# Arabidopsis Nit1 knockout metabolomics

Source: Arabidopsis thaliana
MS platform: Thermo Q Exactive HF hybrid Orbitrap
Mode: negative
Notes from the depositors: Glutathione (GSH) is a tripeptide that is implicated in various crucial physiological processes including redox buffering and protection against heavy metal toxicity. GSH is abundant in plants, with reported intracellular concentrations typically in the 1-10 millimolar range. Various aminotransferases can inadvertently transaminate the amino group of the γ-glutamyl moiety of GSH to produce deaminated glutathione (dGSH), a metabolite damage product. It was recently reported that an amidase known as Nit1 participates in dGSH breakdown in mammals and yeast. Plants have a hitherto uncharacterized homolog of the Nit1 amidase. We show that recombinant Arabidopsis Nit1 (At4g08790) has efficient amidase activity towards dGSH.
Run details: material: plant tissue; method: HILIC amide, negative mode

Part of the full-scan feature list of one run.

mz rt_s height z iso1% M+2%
421.051 260 7.4e5 - - -
389.135 260 4.3e5 - - -
99.044 260 3.0e5 - - -
83.013 261 2.3e6 - - -
135.044 261 7.7e5 - - -
144.001 262 2.0e6 - - -
100.003 262 3.0e6 1 5 -
91.002 262 1.8e6 - - -
417.141 262 8.2e5 - - -
119.049 262 7.0e5 - - -
399.057 262 4.7e5 - - -
295.103 262 4.7e5 - - -
161.008 262 4.7e5 - - -
163.039 262 3.5e5 - - -
227.009 262 3.2e5 - - -
165.019 262 3.1e5 - - -
345.119 262 1.2e6 1 19 -
132.867 263 8.6e5 - - -
353.037 263 3.7e5 - - -
117.018 265 1.4e6 - - -
309.119 265 3.5e5 - - -
100.003 266 2.7e6 - - -
132.867 266 1.3e6 - - -
89.023 266 1.2e6 1 3 -
85.028 268 2.0e6 - - -
101.023 268 8.1e5 - - -
209.066 268 6.7e5 - - -
72.992 268 1.8e6 - - -
117.018 268 1.1e6 - - -
89.023 268 1.0e6 - - -
309.083 270 8.9e5 1 13 -
83.013 270 7.4e5 - - -
101.023 270 7.3e5 - - -
100.932 270 7.3e5 - - -
163.060 270 3.8e5 - - -
567.209 270 2.9e5 1 28 -
71.013 270 1.9e6 - - -
133.050 270 1.1e6 - - -
521.203 270 8.1e5 1 31 -
91.002 271 1.9e6 1 4 1
160.061 271 9.9e5 - - -
142.050 271 7.6e5 1 8 -
195.810 272 4.9e5 - - -
186.992 272 2.9e5 - - -
186.113 272 2.8e5 - - -
100.932 273 7.5e5 - - -
160.841 273 5.4e5 - - -
299.077 273 3.8e5 1 19 -
132.867 274 1.7e6 - - -
385.151 274 8.7e5 1 18 -
444.137 274 4.6e5 1 21 12
581.188 274 3.4e5 - - -
199.804 274 2.8e5 - - -
197.807 274 6.4e5 - - -
162.838 274 5.6e5 - - -
291.072 274 3.0e5 1 7 -
200.020 274 2.6e5 - - -
91.002 274 1.8e6 - - -
565.193 275 4.4e5 1 23 -
146.938 275 3.2e5 - - -
323.098 275 9.0e5 1 18 -
146.965 275 5.2e5 - - -
162.939 275 3.9e5 - - -
312.138 275 3.7e5 - - -
190.928 275 3.6e5 - - -
179.038 275 2.9e5 - - -
100.003 276 1.9e6 - - -
187.860 276 7.1e5 - - -
263.016 276 3.0e5 - - -
211.028 276 2.7e5 - - -
189.857 277 4.1e5 - - -
311.135 277 2.6e6 - - -
214.880 277 4.3e5 - - -
167.055 278 2.5e6 1 5 -
128.958 278 3.9e5 - - -
322.093 278 3.3e5 - - -
325.114 278 5.9e5 1 13 -
239.077 279 2.8e6 1 9 -
359.099 279 3.8e5 - - -
405.188 279 3.3e5 - - -
321.064 279 2.7e5 - - -
227.059 279 5.5e5 - - -
143.028 279 4.7e5 - - -
419.139 279 4.7e5 - - -
67.018 279 2.9e5 - - -
112.011 280 9.8e5 1 7 -
254.089 280 4.0e5 - - -
305.013 280 2.7e5 - - -
214.071 280 2.6e5 - - -
83.013 280 3.1e6 - - -
91.002 280 1.8e6 - - -
100.932 281 7.8e5 - - -
147.029 281 2.5e6 1 8 -
101.023 281 2.4e6 - - -
132.867 281 1.9e6 - - -
115.002 281 1.8e6 - - -
385.151 281 1.8e6 1 21 -
73.028 281 1.5e6 - - -
87.007 281 1.4e6 - - -
228.124 281 9.5e5 - - -
63.503 281 9.3e5 - - -
117.018 281 9.1e5 - - -
170.993 281 6.9e5 - - -
420.152 281 6.5e5 - - -
127.003 281 6.0e5 - - -
86.756 281 5.9e5 - - -
136.862 281 5.8e5 - - -
256.046 281 5.7e5 - - -
88.987 281 5.2e5 - - -
67.018 281 4.8e5 - - -
163.006 281 4.5e5 - - -
290.945 281 4.4e5 - - -
373.022 281 4.1e5 - - -
133.013 281 4.1e5 - - -
130.997 281 3.6e5 - - -
154.998 281 3.2e5 - - -
185.008 281 2.9e5 - - -
141.018 281 2.9e5 - - -
255.013 281 2.6e5 - - -
384.982 281 2.5e5 - - -
229.054 281 2.5e5 - - -
83.013 282 3.9e6 - - -
418.136 282 2.4e6 - - -
100.003 282 2.4e6 - - -
124.987 282 1.3e6 - - -
287.005 282 1.3e6 - - -
391.033 282 1.2e6 - - -
275.041 282 1.1e6 - - -
313.057 282 9.3e5 - - -
155.034 282 8.5e5 - - -
245.007 282 7.7e5 - - -
182.969 282 7.1e5 - - -
400.945 282 7.0e5 1 12 -
116.927 282 5.8e5 - - -
521.204 282 5.5e5 - - -
63.505 282 4.9e5 - - -
256.971 282 4.4e5 - - -
240.997 282 4.1e5 - - -
174.016 282 3.7e5 - - -
68.997 282 3.5e5 - - -
545.131 282 3.3e5 - - -
390.036 282 3.0e5 - - -
86.758 282 2.8e5 - - -
194.045 282 2.6e5 - - -
101.023 283 1.9e6 - - -
330.083 283 7.0e5 - - -
213.078 283 3.5e5 - - -
166.995 283 3.3e5 - - -
115.069 283 1.1e6 - - -
281.088 283 8.8e5 - - -
122.024 283 3.0e5 - - -
301.093 283 2.8e5 - - -
142.967 283 2.5e5 - - -
130.050 284 1.5e6 1 12 -
322.078 284 8.0e5 - - -
392.193 284 6.0e5 - - -
259.119 284 4.1e5 - - -
237.040 284 2.8e6 1 13 -
414.105 284 6.6e5 - - -
272.026 284 4.3e5 - - -
347.098 284 4.1e5 - - -
396.094 284 2.6e5 - - -
304.068 285 1.9e6 - - -
405.188 285 4.7e5 - - -
430.121 285 4.6e5 - - -
128.958 285 3.8e5 - - -
88.039 285 3.6e5 - - -
345.119 286 3.1e5 - - -
245.078 286 3.4e5 - - -
243.062 287 2.7e6 1 12 -
132.867 287 1.9e6 - - -
312.095 287 1.7e6 1 17 -
134.864 287 1.2e6 - - -
289.068 287 1.2e6 1 10 -
222.077 287 1.1e6 1 12 -
306.058 287 9.7e5 - - -
399.094 287 8.2e5 - - -
279.039 287 6.7e5 - - -
291.084 287 6.3e5 - - -
163.024 287 6.1e5 - - -
197.056 287 5.5e5 - - -
381.083 287 4.3e5 1 15 -
367.063 287 4.3e5 - - -
74.990 287 3.4e5 - - -
565.193 287 3.2e5 1 18 -
134.046 287 3.2e5 - - -
164.001 287 3.1e5 - - -
393.177 287 3.0e5 - - -
194.996 287 2.9e5 - - -
305.071 287 2.8e5 - - -
195.033 287 2.6e5 - - -
356.030 287 2.6e5 - - -
103.003 288 2.8e6 - - -
214.880 289 4.6e5 - - -
160.841 289 3.9e5 - - -
197.807 289 3.7e5 - - -
353.858 289 3.6e5 - - -
315.885 289 3.5e5 - - -
379.069 289 3.5e5 - - -
149.045 289 3.5e5 - - -
162.838 289 3.0e5 - - -
625.215 289 2.6e5 - - -
379.125 289 6.4e5 1 18 -
187.860 289 5.7e5 - - -
179.055 289 5.0e5 - - -
119.027 289 3.9e5 - - -
189.857 289 3.6e5 - - -
351.862 289 3.3e5 - - -
195.810 289 2.6e5 - - -
101.023 290 1.2e6 - - -
254.031 290 2.5e5 - - -
100.003 291 1.6e6 - - -
71.013 291 2.6e6 - - -
147.065 291 1.7e6 - - -
444.137 291 4.5e5 1 24 -
85.028 292 2.4e6 - - -
385.151 292 2.3e6 1 22 3
121.028 292 9.0e5 - - -
113.990 292 2.7e5 - - -
91.002 292 2.1e6 - - -
133.050 292 9.8e5 - - -
190.928 292 2.7e5 - - -
173.051 292 2.5e5 - - -
147.065 293 2.1e6 1 7 -
311.135 293 1.8e6 1 16 -
179.038 293 5.2e5 - - -
73.028 293 4.1e5 - - -
335.135 293 3.1e5 - - -
321.083 293 2.9e5 - - -
173.001 293 2.8e5 - - -
400.125 293 2.5e5 - - -
158.045 293 2.5e5 - - -
72.992 294 1.1e6 - - -
124.987 294 4.7e5 - - -
161.081 294 4.6e5 - - -
228.083 294 3.3e5 - - -
353.109 294 2.7e5 - - -
173.000 294 2.7e5 - - -
115.002 294 1.5e6 - - -
122.032 295 1.1e6 1 7 -
134.864 295 2.9e5 - - -
352.104 295 7.2e5 - - -
115.002 296 2.5e6 1 5 -
139.050 296 8.4e5 - - -
429.068 296 3.6e6 1 21 5
71.013 296 3.4e6 - - -
219.029 296 2.7e5 - - -
185.009 297 3.4e5 - - -
427.052 298 4.6e5 - - -
767.169 298 4.1e5 1 37 -
379.016 298 3.8e6 1 13 3
122.032 298 1.6e6 - - -
381.031 298 1.4e6 1 14 3
112.985 298 4.5e5 - - -
288.929 298 2.7e5 - - -
165.076 298 2.6e5 - - -
71.013 298 4.4e6 - - -
577.157 298 3.4e6 1 28 7
100.003 298 1.1e6 - - -
351.981 298 1.0e6 1 10 -
141.018 298 8.3e5 - - -
430.121 298 4.4e5 - - -
623.163 298 2.7e5 - - -
324.945 299 6.9e5 - - -
162.967 299 2.6e5 - - -
321.100 299 2.5e5 - - -
335.986 299 1.0e6 1 12 10
341.996 299 4.7e5 - - -
372.006 299 2.8e5 - - -
91.002 301 1.9e6 - - -
416.106 301 1.7e6 1 15 9
224.023 301 9.0e5 - - -
122.975 301 3.6e5 - - -
119.030 301 3.4e5 - - -
480.102 301 3.1e5 - - -
625.215 301 3.1e5 - - -
96.959 301 2.3e6 - - -
197.807 301 1.0e6 - - -
195.810 301 7.7e5 - - -
119.027 301 6.6e5 - - -
351.861 301 5.6e5 - - -
556.066 301 5.1e5 - - -
315.885 301 4.7e5 - - -
199.804 301 4.6e5 - - -
353.858 301 4.5e5 - - -
309.119 301 3.6e5 1 12 -
317.882 301 3.3e5 - - -
322.811 301 2.6e5 - - -
103.002 302 1.1e6 - - -
145.013 303 1.6e6 - - -
242.015 303 5.7e5 - - -
389.124 303 3.8e5 - - -
181.014 303 4.0e6 1 9 -
551.178 303 3.2e6 1 29 7
89.023 303 7.2e5 - - -
614.174 303 5.3e5 1 32 -
214.996 303 3.7e5 - - -
132.867 303 1.0e6 - - -
75.007 303 4.6e5 - - -
205.994 304 3.0e5 - - -
121.028 304 2.0e6 - - -
224.005 304 4.7e5 - - -
581.189 305 3.1e5 1 31 -
433.208 305 2.5e5 1 12 -
103.002 306 3.2e6 1 3 -
277.020 306 2.2e6 1 9 -
75.007 306 2.0e6 1 1 -
71.013 306 2.0e6 - - -
132.867 306 1.5e6 - - -
399.170 306 1.2e6 1 21 -
134.864 306 1.1e6 - - -
354.096 306 4.8e5 - - -
146.965 306 2.7e5 - - -
156.066 306 1.2e6 1 13 -
318.120 306 1.1e6 1 16 -
100.003 306 9.1e5 - - -
422.131 306 4.5e5 1 23 -
136.862 306 4.3e5 - - -
114.055 306 3.3e5 - - -
379.125 306 2.6e5 - - -
640.153 307 1.6e6 1 25 8
381.115 307 6.4e5 1 19 -
406.136 307 5.6e5 1 20 -
613.134 307 4.0e5 1 29 26
681.169 307 3.6e5 1 24 -
623.163 307 3.3e5 1 38 -
91.002 307 2.0e6 - - -
75.007 307 1.4e6 1 2 -
319.031 308 7.7e5 1 18 -
261.025 308 2.5e6 1 11 -
297.119 308 2.3e6 1 13 2
71.013 308 1.9e6 - - -
101.023 308 6.8e5 - - -
281.070 309 5.1e5 - - -
115.523 309 3.8e5 - - -
317.034 309 3.2e5 - - -
542.051 309 5.0e5 - - -
165.076 310 2.5e5 - - -
216.877 310 4.3e5 - - -
132.867 311 9.9e5 - - -
96.959 312 2.4e6 - - -
71.013 312 1.4e6 - - -
239.077 312 1.0e6 1 9 -
421.166 312 4.1e5 1 16 -
476.868 312 2.5e5 - - -
101.023 312 5.9e5 - - -
477.251 312 3.0e5 - - -
561.026 312 2.5e5 - - -
487.125 314 2.1e6 1 24 5
301.020 314 2.1e6 1 10 -
91.002 314 1.9e6 1 4 -
311.135 314 5.1e5 - - -
457.208 314 4.6e5 1 31 -
209.066 314 3.1e5 - - -
438.983 314 3.0e5 - - -
441.010 314 2.8e5 - - -
322.093 314 1.2e6 1 21 -
189.003 314 1.1e6 1 10 -
421.042 314 3.5e5 - - -
85.271 314 2.7e5 - - -
297.119 314 3.8e6 1 13 2
141.867 315 2.6e5 - - -
100.932 316 7.2e5 - - -
379.942 316 2.9e5 - - -
557.022 316 3.8e6 1 17 13
299.985 316 2.5e6 1 6 10
119.266 316 1.6e6 - - -
315.885 316 9.8e5 1 11 56
160.841 316 9.7e5 - - -
395.192 316 8.9e5 1 15 -
119.269 316 8.5e5 - - -
315.012 316 7.9e5 - - -
241.002 316 7.2e5 - - -
194.927 316 5.0e5 - - -
320.959 316 4.9e5 - - -
95.951 316 3.9e5 - - -
98.955 316 3.4e5 - - -
169.040 316 3.3e5 - - -
164.835 316 3.2e5 - - -
119.517 316 3.1e5 - - -
134.894 316 3.0e5 - - -
185.017 316 2.8e5 - - -
446.046 316 2.7e5 1 46 -
474.080 316 2.6e5 - - -
162.838 317 7.9e5 - - -
237.008 317 2.9e5 - - -
187.860 317 2.0e6 1 2 65
199.804 317 5.7e5 - - -
214.880 318 1.3e6 - - -
197.807 318 1.1e6 - - -
195.810 318 8.6e5 - - -
351.861 318 8.0e5 - - -
353.859 318 7.0e5 - - -
302.088 318 6.1e5 - - -
475.146 318 5.8e5 1 24 -
347.026 318 2.0e6 - - -
101.023 318 6.3e5 - - -
241.899 318 4.0e5 - - -
379.198 318 3.9e5 1 18 -
116.927 318 3.7e5 - - -
